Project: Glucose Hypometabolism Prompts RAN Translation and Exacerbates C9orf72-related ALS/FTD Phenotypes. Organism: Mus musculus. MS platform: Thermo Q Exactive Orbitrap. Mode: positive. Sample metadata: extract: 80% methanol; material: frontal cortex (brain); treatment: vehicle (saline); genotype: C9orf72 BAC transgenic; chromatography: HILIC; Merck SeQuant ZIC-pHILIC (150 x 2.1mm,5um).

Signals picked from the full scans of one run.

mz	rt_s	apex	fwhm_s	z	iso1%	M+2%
117.102	601	5.8e4	16	-	-	-
120.080	601	5.7e4	13	-	-	-
72.081	601	5.6e4	10	-	-	-
150.054	601	5.5e4	10	-	-	-
122.060	601	5.0e4	6	-	-	-
327.006	601	4.9e4	10	-	-	-
400.242	601	4.7e4	9	-	-	-
255.157	601	2.7e4	6	-	-	-
184.096	602	2.6e5	25	-	-	-
269.039	602	2.5e5	9	-	-	-
234.076	602	1.8e5	16	-	-	-
207.123	602	1.3e5	21	-	-	-
132.095	602	1.2e5	10	-	-	-
233.914	602	8.5e4	10	-	-	-
140.010	602	8.1e4	9	-	-	-
140.001	602	7.8e4	15	-	-	-
182.031	602	7.6e4	13	-	-	-
162.075	602	6.7e4	9	-	-	-
198.123	602	6.6e4	16	-	-	-
370.196	602	6.4e4	7	-	-	-
248.169	602	6.4e4	20	-	-	-
120.101	602	6.3e4	17	-	-	-
128.045	602	6.0e4	9	-	-	-
114.127	602	5.8e4	27	-	-	-
128.953	602	5.7e4	6	-	-	-
114.055	602	4.9e4	13	-	-	-
125.107	602	4.5e4	7	-	-	-
228.195	602	4.4e4	11	-	-	-
157.073	604	1.4e5	21	-	-	-
102.066	604	8.6e4	11	-	-	-
279.117	604	8.6e4	7	-	-	-
268.103	604	7.8e4	13	-	-	-
143.081	604	7.1e4	7	-	-	-
172.115	604	6.9e4	9	-	-	-
213.123	604	4.5e4	17	-	-	-
190.107	604	4.1e4	7	-	-	-
378.149	604	3.8e4	9	-	-	-
117.066	604	3.5e4	7	-	-	-
112.075	604	2.3e4	13	-	-	-
112.023	604	2.1e4	5	-	-	-
191.040	605	2.5e5	5	-	-	-
169.985	605	1.4e5	7	-	-	-
163.053	605	1.3e5	19	-	-	-
322.105	605	1.0e5	9	-	-	-
175.107	605	8.0e4	15	-	-	-
152.070	605	7.9e4	15	-	-	-
103.086	605	7.6e4	12	-	-	-
151.086	605	6.3e4	8	-	-	-
155.117	605	6.3e4	6	-	-	-
212.148	605	6.1e4	13	-	-	-
164.143	605	4.8e4	12	-	-	-
252.143	605	4.4e4	7	-	-	-
259.024	605	4.3e4	5	-	-	-
106.086	605	2.2e4	12	-	-	-
367.148	606	3.1e5	11	1	18	-
315.126	606	1.5e5	4	-	-	-
278.124	606	1.4e5	10	-	-	-
391.282	606	1.1e5	17	-	-	-
316.054	606	1.0e5	5	-	-	-
359.202	606	7.0e4	9	-	-	-
259.091	606	6.0e4	7	-	-	-
235.912	606	5.8e4	10	-	-	-
239.138	606	5.3e4	9	-	-	-
138.065	606	4.5e4	6	-	-	-
110.071	607	3.3e5	16	-	-	-
185.032	607	2.4e5	7	-	-	-
194.117	607	1.7e5	28	-	-	-
168.122	607	1.4e5	22	-	-	-
372.317	607	1.4e5	16	-	-	-
504.190	607	1.3e5	12	-	-	-
126.127	607	1.3e5	19	-	-	-
119.089	607	9.3e4	21	-	-	-
151.047	607	8.8e4	6	-	-	-
144.065	607	8.4e4	11	-	-	-
308.090	607	8.4e4	15	-	-	-
89.059	607	7.8e4	13	-	-	-
177.099	607	7.5e4	6	-	-	-
246.180	607	7.1e4	15	-	-	-
179.063	607	6.5e4	5	-	-	-
434.223	607	6.1e4	7	-	-	-
165.113	607	5.9e4	4	-	-	-
294.072	607	5.3e4	10	-	-	-
544.100	608	1.9e5	13	-	-	-
773.073	608	1.7e5	6	-	-	-
419.086	608	1.3e5	17	-	-	-
159.157	608	1.2e5	19	-	-	-
199.180	608	9.2e4	12	-	-	-
565.154	608	6.6e4	6	-	-	-
610.181	608	3.8e4	13	-	-	-
108.011	610	2.3e5	7	-	-	-
349.116	610	2.1e5	11	-	-	-
147.096	610	2.0e5	11	-	-	-
190.118	610	1.7e5	8	-	-	-
209.016	610	1.1e5	7	-	-	-
158.081	610	1.0e5	13	-	-	-
173.091	610	9.0e4	20	-	-	-
106.077	610	6.9e4	5	-	-	-
136.112	610	6.3e4	11	-	-	-
815.181	610	4.1e4	6	-	-	-
147.063	611	3.5e5	8	-	-	-
358.163	611	2.1e5	9	-	-	-
85.047	611	1.3e5	5	-	-	-
164.128	611	1.0e5	8	-	-	-
172.169	611	9.2e4	15	-	-	-
104.062	612	1.9e5	18	-	-	-
170.096	612	9.8e4	40	-	-	-
172.073	612	9.0e4	13	-	-	-
142.086	612	4.9e4	8	-	-	-
793.201	613	2.3e5	7	-	-	-
140.106	613	1.6e5	68	-	-	-
126.009	613	1.6e5	13	-	-	-
82.065	613	1.4e5	19	-	-	-
145.097	614	3.4e5	18	-	-	-
668.187	614	2.6e5	11	-	-	-
147.065	615	3.3e5	14	-	-	-
625.181	615	2.7e5	8	-	-	-
131.046	615	2.6e5	15	-	-	-
168.047	615	2.0e5	9	-	-	-
215.069	615	1.7e5	8	-	-	-
260.134	615	3.9e4	14	-	-	-
897.160	617	2.8e5	11	1	54	22
80.049	617	2.0e5	20	-	-	-
979.167	617	1.4e5	6	-	-	-
149.037	617	1.3e5	15	-	-	-
250.139	617	1.3e5	11	-	-	-
144.045	617	1.2e5	6	-	-	-
130.060	617	7.7e4	31	-	-	-
163.977	617	6.4e4	23	-	-	-
107.070	618	2.7e5	455	-	-	-
354.098	618	2.5e5	9	-	-	-
751.091	618	2.1e5	7	-	-	-
252.034	618	2.1e5	11	-	-	-
167.040	618	1.9e5	7	-	-	-
750.194	618	1.6e5	7	-	-	-
854.153	618	1.5e5	9	-	-	-
146.165	618	1.3e5	14	-	-	-
211.074	618	1.2e5	5	-	-	-
395.072	618	6.7e4	6	-	-	-
176.091	619	3.2e5	13	-	-	-
189.030	619	2.3e5	13	-	-	-
523.046	619	2.2e5	17	-	-	-
643.104	619	1.4e5	6	-	-	-
80.964	619	1.4e5	9	-	-	-
130.021	619	1.1e5	11	-	-	-
144.048	619	1.1e5	9	-	-	-
876.106	619	8.0e4	8	-	-	-
398.031	620	2.5e5	20	-	-	-
215.157	620	2.2e5	470	-	-	-
246.021	620	1.6e5	14	-	-	-
810.129	620	1.3e5	12	-	-	-
104.076	621	3.0e5	18	-	-	-
207.018	621	2.0e5	15	-	-	-
104.082	621	1.3e5	10	-	-	-
435.126	621	1.2e5	7	-	-	-
94.052	621	8.2e4	8	-	-	-
149.999	621	4.8e4	12	-	-	-
247.095	623	1.6e5	17	-	-	-
413.175	623	1.5e5	8	-	-	-
348.069	623	1.2e5	10	-	-	-
203.113	623	8.6e4	8	-	-	-
456.180	623	7.9e4	6	-	-	-
86.062	623	7.9e4	17	-	-	-
89.059	623	7.8e4	23	-	-	-
200.022	623	7.0e4	27	-	-	-
112.039	623	7.0e4	20	-	-	-
169.079	624	9.0e4	8	-	-	-
230.044	624	8.3e4	6	-	-	-
560.140	624	8.1e4	8	-	-	-
76.039	624	8.0e4	5	-	-	-
212.148	624	6.4e4	6	-	-	-
104.079	625	1.7e5	14	-	-	-
112.050	625	1.6e5	68	-	-	-
205.118	625	1.0e5	11	-	-	-
775.069	625	5.8e4	10	-	-	-
191.163	625	4.6e4	10	-	-	-
332.094	626	1.4e5	12	-	-	-
201.015	626	1.2e5	8	-	-	-
152.070	626	9.2e4	29	-	-	-
172.169	626	6.7e4	19	-	-	-
228.231	626	6.6e4	23	-	-	-
317.153	626	2.4e4	6	-	-	-
180.044	626	2.4e4	18	-	-	-
574.092	627	3.9e5	11	1	22	-
132.071	627	1.6e5	6	-	-	-
265.084	627	1.6e5	11	-	-	-
504.190	627	1.5e5	14	1	41	-
164.128	627	1.4e5	17	-	-	-
186.185	627	6.1e4	25	-	-	-
189.086	627	5.5e4	13	-	-	-
124.112	627	5.0e4	16	-	-	-
146.092	627	4.8e4	12	-	-	-
120.055	627	4.8e4	6	-	-	-
125.107	627	4.4e4	8	-	-	-
258.063	627	4.4e4	8	-	-	-
225.071	627	4.4e4	11	-	-	-
312.116	627	4.4e4	10	-	-	-
182.081	627	3.6e4	18	-	-	-
397.163	627	2.2e4	8	-	-	-
201.053	629	1.3e5	10	-	-	-
189.097	629	7.3e4	24	-	-	-
